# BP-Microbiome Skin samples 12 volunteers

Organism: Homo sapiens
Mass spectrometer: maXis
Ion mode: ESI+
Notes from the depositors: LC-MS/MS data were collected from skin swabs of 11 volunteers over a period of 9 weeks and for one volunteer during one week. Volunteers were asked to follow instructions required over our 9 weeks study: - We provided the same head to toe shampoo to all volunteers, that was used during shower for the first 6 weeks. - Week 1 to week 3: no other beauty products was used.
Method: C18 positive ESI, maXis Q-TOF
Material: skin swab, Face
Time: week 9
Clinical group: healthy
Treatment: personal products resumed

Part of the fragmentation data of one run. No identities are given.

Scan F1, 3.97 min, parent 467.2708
465.280 609
465.247 944
465.159 453
464.743 507
431.230 999
415.245 523
408.890 437
393.226 421
326.217 484
319.154 429
295.154 453
294.144 539
279.124 437
267.176 484
265.113 453
251.154 421
232.128 523
231.136 429
227.131 507
224.076 484
214.114 554
187.116 484
171.110 562
163.110 406
155.982 445
155.104 460
127.111 406
100.044 406

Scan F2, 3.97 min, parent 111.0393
98.884 184
97.032 802
95.086 552
90.013 999
88.022 999

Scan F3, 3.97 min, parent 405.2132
387.201 999
369.188 198
368.251 202
336.194 209
319.178 202
266.033 195
263.178 224
245.176 275
245.139 852
243.124 382
231.123 349
231.033 202
229.037 239
227.130 433
223.140 242
217.114 235
214.111 305
210.118 224
189.108 404
189.062 231
164.076 220
163.074 195
162.134 195
162.068 217
151.112 231
117.073 228
111.079 206
109.065 213

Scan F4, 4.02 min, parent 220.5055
206.235 103
205.140 358
204.128 228
203.126 999
202.119 282
199.238 33
193.127 337
173.151 331
166.130 261
161.098 212
144.120 223
143.117 907
141.112 157
139.077 282
131.082 125
128.079 293
126.087 152
121.059 266
112.085 250
111.078 304
100.117 348
95.086 391

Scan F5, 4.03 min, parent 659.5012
659.508 952
643.360 519
527.206 527
513.363 456
463.240 472
442.278 425
440.216 574
436.254 519
435.233 440
417.159 574
413.227 433
406.202 527
361.165 433
345.299 999
329.135 724
319.164 496
291.063 425
276.104 464
267.085 425
260.216 551
259.246 889
239.156 488
227.038 480
210.087 440
198.103 440
197.131 598
173.049 464
111.048 433

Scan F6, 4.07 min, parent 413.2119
411.205 824
410.415 742
381.271 742
379.251 824
377.228 716
376.199 932
357.201 729
348.074 864
332.092 702
325.158 796
302.182 770
263.086 999
249.139 742
239.122 918
231.175 770
224.097 783
212.137 770
209.148 796
181.982 783
169.078 756
168.108 756
163.125 999
159.118 810
150.141 742
133.101 688
125.095 742
123.043 702
111.081 972

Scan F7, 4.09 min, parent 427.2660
427.268 999
425.742 156
425.291 250
425.209 272
413.261 167
410.758 224
409.228 172
398.169 151
395.239 285
393.240 210
392.209 159
369.669 154
355.071 151
340.135 175
337.201 178
323.208 148
283.057 143
279.154 143
277.148 145
272.059 172
229.131 148
191.146 143
189.136 178
157.098 156
151.070 151
147.078 154
139.082 202
123.122 170

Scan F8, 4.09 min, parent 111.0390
106.016 655
105.017 781
96.007 999
88.023 769
87.006 655

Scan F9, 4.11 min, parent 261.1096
261.113 999
257.077 190
243.141 241
238.803 299
235.008 350
230.164 219
229.085 190
229.052 175
228.166 314
225.152 379
209.148 321
207.064 277
203.112 314
191.077 328
167.112 401
158.112 321
143.105 321
139.068 299
121.108 525
107.087 292
99.046 321
85.060 430

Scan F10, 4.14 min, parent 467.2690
467.271 999
465.727 209
465.245 289
449.270 432
429.247 194
387.687 182
358.235 239
324.227 173
308.166 173
301.934 206
295.195 179
275.140 176
265.136 176
253.962 164
251.129 268
249.142 170
243.164 212
227.128 170
217.167 170
196.139 176
171.104 191
167.110 188
141.131 191
131.084 164
125.093 161
121.041 194
107.085 167
105.070 194

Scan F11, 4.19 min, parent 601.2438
601.246 999
599.342 56
599.291 49
591.221 49
565.336 57
519.086 52
493.590 54
457.189 52
387.143 62
367.223 50
301.216 65
290.778 49
278.189 170
275.080 55
261.112 48
259.073 61
239.168 48
223.069 50
211.134 57
205.083 48
201.069 57
195.099 51
195.065 52
192.073 48
174.086 56
155.069 48
137.060 72
111.044 70

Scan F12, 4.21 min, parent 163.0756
163.073 999
153.108 18
145.973 199
131.050 117
106.034 152
105.034 476
84.958 161

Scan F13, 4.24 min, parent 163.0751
163.077 999
146.028 220
144.001 82
131.050 33
130.039 246
123.025 122
117.077 148
116.079 237
106.042 210
105.099 105
105.033 513

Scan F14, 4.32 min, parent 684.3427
684.333 999
665.152 331
650.306 386
615.320 386
477.242 353
432.210 326
419.253 337
398.248 348
389.180 430
354.161 353
338.147 320
331.183 326
304.093 326
303.120 342
277.112 337
261.132 320
258.081 320
249.189 342
217.106 491
209.082 315
195.135 353
175.100 342
173.078 729
163.044 342
155.072 392
147.082 331
133.099 331
111.041 315

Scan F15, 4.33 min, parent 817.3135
817.313 999
780.353 320
711.252 370
672.277 375
589.308 264
584.679 274
581.291 299
544.290 274
478.214 294
473.237 274
445.092 269
432.111 274
425.213 289
403.254 269
401.220 330
391.155 330
355.127 294
345.043 426
339.091 274
325.162 360
231.060 304
210.115 264
196.094 294
181.087 309
153.051 335
149.100 330
140.073 264
110.076 325

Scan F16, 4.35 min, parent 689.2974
689.296 999
685.891 429
628.342 437
627.311 695
597.221 500
537.678 429
535.219 398
506.226 398
475.311 406
472.213 468
457.197 453
450.223 679
438.278 468
433.211 390
341.206 406
329.225 406
303.165 515
286.099 460
283.087 414
279.152 500
269.139 453
240.113 570
229.161 484
208.141 500
207.132 453
187.034 484
163.077 492
128.112 437

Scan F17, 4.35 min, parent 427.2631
425.241 948
425.208 871
409.220 730
404.253 704
395.274 756
393.275 819
393.221 692
384.188 871
379.244 704
375.082 717
353.215 666
351.219 743
337.238 756
330.153 666
275.140 704
273.142 910
261.076 730
251.211 756
243.138 679
215.139 666
197.134 871
189.123 666
183.104 768
165.127 679
123.045 768
109.065 973
105.072 922
99.043 999

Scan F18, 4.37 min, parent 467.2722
467.272 999
465.212 217
453.257 160
450.228 157
449.313 152
449.263 183
433.236 142
431.242 165
430.250 175
409.670 155
389.176 152
265.204 160
261.148 150
260.928 150
219.137 145
212.166 147
211.171 191
211.125 219
183.094 147
159.083 173
158.089 168
140.033 147
139.077 294
138.064 139
121.040 139
113.062 145
112.087 155
89.059 147

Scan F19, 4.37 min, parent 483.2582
483.254 999
481.277 505
481.230 476
468.247 400
449.262 570
438.186 341
429.251 359
365.161 329
315.220 359
286.139 347
273.145 311
265.178 311
207.147 341
203.005 364
189.054 347
185.114 335
181.112 488
177.126 335
165.117 323
161.094 347
153.125 405
151.074 353
140.073 329
133.106 329
125.062 364
123.040 400
115.077 370
89.063 335

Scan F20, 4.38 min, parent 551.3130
551.318 999
549.349 385
549.298 603
532.794 346
527.074 307
526.996 307
497.378 396
430.893 352
429.137 318
331.147 335
317.232 329
309.161 340
308.121 357
300.219 352
255.142 357
241.134 447
216.804 340
202.130 368
181.125 335
181.090 329
176.180 312
161.138 385
155.069 424
153.071 368
133.087 508
107.089 301
105.066 301
99.046 435

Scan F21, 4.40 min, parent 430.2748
430.273 108
428.274 86
415.233 999
414.270 77
413.217 116
397.221 305
396.156 77
395.238 80
387.280 104
377.232 94
307.172 74
295.136 79
263.151 77
251.207 74
245.138 819
235.133 207
227.164 80
227.128 313
225.113 81
203.135 138
189.111 144
171.100 253
163.110 84
135.078 166
125.098 157
123.082 144
110.076 78
107.085 175

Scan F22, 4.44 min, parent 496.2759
479.259 999
479.198 434
441.259 449
418.225 427
417.237 470
413.288 485
347.244 427
323.154 427
318.206 470
316.124 507
290.175 470
290.087 492
263.146 615
250.823 485
245.141 789
202.122 478
201.112 905
183.100 470
176.122 485
173.087 434
172.093 456
157.087 977
155.102 434
139.051 550
125.022 470
111.044 463
99.044 463
80.980 456

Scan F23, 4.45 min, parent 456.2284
456.228 732
454.278 176
450.084 165
423.248 200
421.185 191
395.215 162
364.258 159
346.670 156
345.199 162
337.165 162
327.219 194
268.131 156
267.127 311
264.738 209
245.137 168
239.125 999
233.117 185
221.155 212
217.108 185
211.131 170
211.096 311
177.169 162
171.099 185
163.115 165
149.095 165
121.066 212
114.096 159
110.101 176

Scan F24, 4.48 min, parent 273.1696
273.166 338
271.158 309
261.224 514
256.163 470
255.152 294
246.157 353
246.058 213
245.140 999
229.122 375
227.121 272
210.116 242
201.024 330
200.939 44
172.052 279
171.031 382
163.110 397
145.104 588
139.110 257
139.077 602
109.119 426
109.100 323
99.080 433

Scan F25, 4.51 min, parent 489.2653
472.286 368
471.259 999
453.246 572
404.792 361
401.101 453
394.168 467
353.304 408
311.121 388
290.280 368
285.158 493
267.153 414
245.137 447
227.131 789
211.142 355
209.122 381
199.123 513
193.160 368
191.109 355
189.114 835
181.123 545
173.130 440
171.098 355
163.949 381
157.081 361
149.095 375
147.039 355
125.091 361
102.088 375

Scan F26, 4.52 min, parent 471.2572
471.257 999
468.229 760
453.288 572
439.277 435
436.280 444
435.281 444
421.303 487
417.260 726
417.229 487
409.260 487
399.224 606
327.172 529
317.097 452
283.154 512
263.161 461
252.886 546
238.240 555
227.125 418
197.075 427
197.005 444
193.124 504
183.097 427
163.112 615
151.073 444
134.050 640
127.077 418
125.111 495
109.060 623

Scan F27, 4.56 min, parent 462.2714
460.271 384
459.240 461
443.261 447
428.229 398
427.261 398
427.230 999
409.224 377
382.269 363
372.691 384
293.121 377
265.142 391
263.165 468
257.130 761
245.138 699
236.143 405
197.086 419
181.160 440
149.093 398
147.044 356
143.110 356
141.093 405
127.079 391
121.103 398
112.081 391
111.081 475
109.069 356
97.034 363
81.069 398

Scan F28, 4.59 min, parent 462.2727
447.254 651
443.257 604
427.235 999
408.235 639
385.201 639
381.015 593
347.033 546
340.216 767
323.179 790
322.247 627
266.864 686
252.182 616
228.175 767
226.110 674
219.076 813
207.135 697
194.106 836
191.181 709
191.129 604
183.102 674
165.091 569
151.107 767
143.105 627
137.094 686
137.061 651
121.101 825
107.114 778
88.062 755

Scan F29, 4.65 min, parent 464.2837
430.251 816
429.246 522
427.263 438
425.139 379
415.128 359
319.086 392
294.222 398
276.153 424
259.153 966
250.090 398
245.139 385
241.143 699
235.164 366
209.117 366
203.125 999
197.164 379
192.919 503
190.113 366
189.131 366
183.137 372
183.094 353
171.119 490
171.096 353
141.049 405
139.079 529
99.042 385
97.097 405
97.067 411

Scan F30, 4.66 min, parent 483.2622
481.283 999
481.251 720
465.328 495
437.196 450
431.277 450
429.281 576
411.100 648
408.205 504
359.007 468
343.210 468
333.183 486
329.189 576
307.160 441
305.182 486
285.107 468
267.169 477
250.112 477
232.128 612
228.139 477
209.079 549
195.100 450
171.099 531
169.087 630
161.095 486
123.080 423
123.042 468
96.079 495
95.045 585

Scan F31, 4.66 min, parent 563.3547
561.325 807
560.939 691
507.251 807
506.253 794
500.322 679
479.302 717
459.759 717
449.291 691
421.846 691
396.080 705
353.228 730
349.185 820
333.205 691
331.150 884
323.025 705
301.198 717
293.176 743
265.184 743
247.062 691
231.124 705
219.055 705
204.105 884
181.047 782
157.086 730
140.068 820
127.073 782
101.058 730
85.064 999

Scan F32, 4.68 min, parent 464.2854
457.256 511
339.017 441
334.906 434
291.137 503
275.153 480
266.163 403
265.123 465
259.148 410
255.098 480
249.103 496
245.134 999
241.142 480
227.125 527
217.144 403
213.129 441
209.119 465
185.111 449
155.112 472
153.071 441
144.113 418
140.069 542
133.097 465
121.079 410
99.077 488
97.097 457
95.049 441
85.062 457
83.083 511

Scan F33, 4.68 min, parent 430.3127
396.282 425
395.274 999
395.171 441
393.347 475
380.270 416
379.218 441
375.257 708
375.208 450
367.211 533
357.231 491
326.263 549
275.156 450
267.179 458
249.189 475
239.162 425
235.138 475
232.080 575
227.119 425
217.147 458
207.138 682
205.126 466
183.132 549
173.096 958
165.124 441
159.118 483
159.070 441
128.110 458
101.056 441

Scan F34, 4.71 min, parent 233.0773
233.076 999
231.088 451
217.147 637
217.104 592
215.162 884
209.120 433
197.142 460
188.077 539
155.825 133
155.064 451
153.095 310
131.070 539
123.080 469
109.104 645

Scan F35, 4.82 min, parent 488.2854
453.320 629
453.251 946
435.323 255
375.213 331
371.399 259
341.251 341
307.155 279
283.156 423
281.181 331
277.178 288
249.189 255
247.147 264
245.158 490
245.135 946
234.156 264
227.130 999
225.092 293
217.103 336
208.101 528
189.106 303
175.111 303
163.118 293
155.139 269
125.091 279
119.088 279
111.046 303
99.042 250
95.083 288

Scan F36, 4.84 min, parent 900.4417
900.441 999
848.160 691
777.368 524
679.389 649
583.143 400
558.325 824
516.344 475
507.307 391
503.252 391
482.117 400
480.290 400
451.215 974
433.213 425
415.193 425
397.205 450
389.180 516
382.184 450
375.117 466
347.174 566
337.183 608
325.201 516
309.165 575
261.139 450
225.027 400
217.107 633
173.081 816
156.111 475
155.079 458

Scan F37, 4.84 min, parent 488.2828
479.358 356
471.349 378
471.285 356
471.252 378
453.330 327
453.247 395
418.123 327
301.163 305
298.163 316
293.176 327
284.165 502
283.156 423
277.218 339
271.184 333
264.146 339
247.178 310
245.136 999
227.126 564
211.148 559
209.120 356
207.104 305
201.168 310
173.078 356
149.056 316
140.068 344
98.071 322
97.066 333
93.085 469

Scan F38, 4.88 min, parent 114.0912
114.092 999
96.083 124

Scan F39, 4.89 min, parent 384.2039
367.208 333
367.184 272
365.215 250
331.223 250
331.187 244
325.248 278
322.297 272
283.080 239
263.081 255
251.085 244
245.137 366
245.064 255
237.116 372
211.131 244
209.154 266
203.135 339
202.116 289
201.113 999
195.132 250
186.043 344
177.134 361
166.094 383
155.107 394
153.093 405
150.097 266
149.059 699
137.064 322
80.946 294

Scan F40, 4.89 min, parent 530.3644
527.215 557
520.731 641
497.285 652
495.267 599
451.278 652
373.190 641
358.175 799
346.126 589
345.199 589
341.184 673
335.211 578
291.195 841
283.134 557
234.116 683
221.149 715
213.126 557
207.147 789
205.125 631
181.130 547
166.109 662
163.122 810
157.096 641
151.111 999
151.039 830
127.037 610
123.084 631
121.099 694
107.095 673

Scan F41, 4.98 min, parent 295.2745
295.275 999
280.269 133
279.231 82
279.193 94
277.211 92
276.153 153
276.110 155
261.179 118
251.239 98
243.942 114
235.130 63
223.004 76
219.185 80
219.146 110
188.093 49
185.082 74
181.171 147
167.105 96
165.104 131
141.091 98
139.115 74
127.077 104
125.046 110
114.089 108
95.049 98

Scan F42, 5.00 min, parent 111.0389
100.016 290
99.008 221
97.028 854
88.024 999
82.021 534
79.019 526
74.977 404

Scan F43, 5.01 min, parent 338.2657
332.233 610
330.912 662
323.151 558
319.246 766
304.242 882
303.210 999
297.124 713
293.210 597
291.121 506
275.991 454
275.213 805
269.129 415
267.202 454
256.093 558
237.122 571
181.096 766
172.856 363
159.088 778
154.096 960
153.088 662
143.070 908
142.127 324
127.109 739
125.113 727
122.853 363
119.086 688
107.054 778

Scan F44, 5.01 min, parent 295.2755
295.274 999
280.168 197
279.232 202
279.141 202
278.218 281
277.211 192
276.153 160
259.201 263
255.130 188
251.164 197
247.754 122
241.192 286
237.085 94
199.073 230
195.138 300
177.165 478
171.138 253
170.990 52
162.093 258
159.113 141
152.113 244
139.035 225
131.091 300
111.079 258
90.973 98

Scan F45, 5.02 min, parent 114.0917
114.091 999
90.017 151

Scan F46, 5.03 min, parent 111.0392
99.018 999
96.007 999
88.086 375

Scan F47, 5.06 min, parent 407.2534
407.251 999
390.247 217
389.237 449
373.244 228
371.280 337
363.276 213
354.415 195
340.920 217
314.155 232
271.151 202
267.163 195
263.142 228
249.150 217
222.105 213
211.102 217
191.110 221
186.119 217
175.116 191
169.120 232
165.096 198
147.080 303
141.093 243
140.120 213
133.099 221
123.120 258
121.066 307
121.038 419
90.977 254

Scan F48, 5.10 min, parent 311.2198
311.219 972
309.201 403
295.222 403
293.212 999
293.135 367
275.203 376
265.188 367
255.122 559
241.186 641
237.104 440
213.108 367
204.224 412
202.914 422
167.138 348
161.136 358
160.115 632
159.113 367
155.111 724
139.079 532
137.098 431
137.061 385
133.108 586
124.991 513
113.032 798
111.081 495
109.098 449
95.047 431
85.104 495

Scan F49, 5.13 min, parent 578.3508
545.362 762
493.281 762
481.288 674
476.291 861
468.866 687
389.968 787
363.209 737
363.151 662
357.190 749
341.137 999
321.177 849
317.171 699
307.155 699
293.146 712
283.241 699
263.100 649
227.133 937
223.137 649
220.083 699
216.193 724
191.101 749
189.090 662
181.088 724
163.117 674
151.043 749
133.085 687
127.037 662
97.038 699

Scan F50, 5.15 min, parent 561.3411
543.247 819
508.662 638
434.284 770
415.226 999
385.217 638
368.157 867
357.198 819
335.182 650
333.209 626
331.219 903
321.210 795
319.232 867
310.183 650
294.150 638
293.179 674
259.895 674
237.147 626
227.127 999
221.155 759
218.091 734
217.141 686
193.135 734
184.142 662
149.100 686
138.099 759
132.865 831
124.079 638
119.088 650

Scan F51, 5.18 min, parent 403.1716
403.171 999
401.228 165
396.183 189
387.961 227
387.264 199
380.189 189
373.167 206
370.250 151
359.161 144
357.085 148
351.249 179
344.944 168
340.179 209
339.278 148
303.199 168
270.239 148
269.181 182
247.144 185
245.135 347
229.145 196
203.132 271
190.141 220
179.143 155
171.104 155
159.111 165
156.093 216
142.089 151
104.044 213
